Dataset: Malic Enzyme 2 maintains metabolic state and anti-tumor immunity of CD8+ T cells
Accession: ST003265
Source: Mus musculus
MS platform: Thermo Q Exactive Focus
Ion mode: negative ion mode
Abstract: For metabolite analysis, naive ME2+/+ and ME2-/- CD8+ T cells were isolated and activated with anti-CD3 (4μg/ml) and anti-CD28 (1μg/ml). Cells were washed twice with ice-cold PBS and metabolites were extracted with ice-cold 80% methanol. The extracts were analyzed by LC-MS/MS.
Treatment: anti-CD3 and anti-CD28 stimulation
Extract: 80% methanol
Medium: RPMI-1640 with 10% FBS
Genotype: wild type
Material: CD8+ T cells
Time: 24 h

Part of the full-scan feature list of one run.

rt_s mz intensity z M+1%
180 738.510 1.4e6 1 48
180 746.515 1.3e6 1 56
180 129.092 1.2e6 - -
180 722.515 1.2e6 1 51
180 788.525 7.4e5 - -
180 790.541 7.0e5 1 48
180 270.208 5.9e5 - -
180 748.531 5.5e5 - -
180 353.198 4.5e5 - -
180 914.594 3.9e5 1 65
180 772.530 3.5e5 - -
180 786.510 3.4e5 1 40
180 185.119 3.3e5 - -
180 736.494 3.2e5 - -
180 226.182 2.8e5 - -
180 163.040 2.8e5 - -
180 241.051 2.7e5 - -
180 285.208 2.4e5 - -
180 241.145 2.0e5 - -
180 302.234 1.7e5 - -
180 273.030 1.6e5 - -
180 286.203 1.5e5 - -
180 201.114 1.4e5 - -
181 892.609 1.7e6 1 48
181 115.077 1.7e6 - -
181 171.103 1.6e6 1 10
181 229.135 1.5e6 - -
181 838.562 1.5e6 1 60
181 766.541 1.5e6 1 43
181 916.609 1.3e6 1 59
181 890.594 1.3e6 1 53
181 213.026 9.3e5 - -
181 812.546 8.6e5 1 37
181 888.578 7.5e5 1 48
181 265.075 5.8e5 - -
181 93.398 5.1e5 - -
181 826.599 4.9e5 1 60
181 233.094 4.1e5 - -
181 854.593 3.5e5 1 43
181 329.234 3.4e5 - -
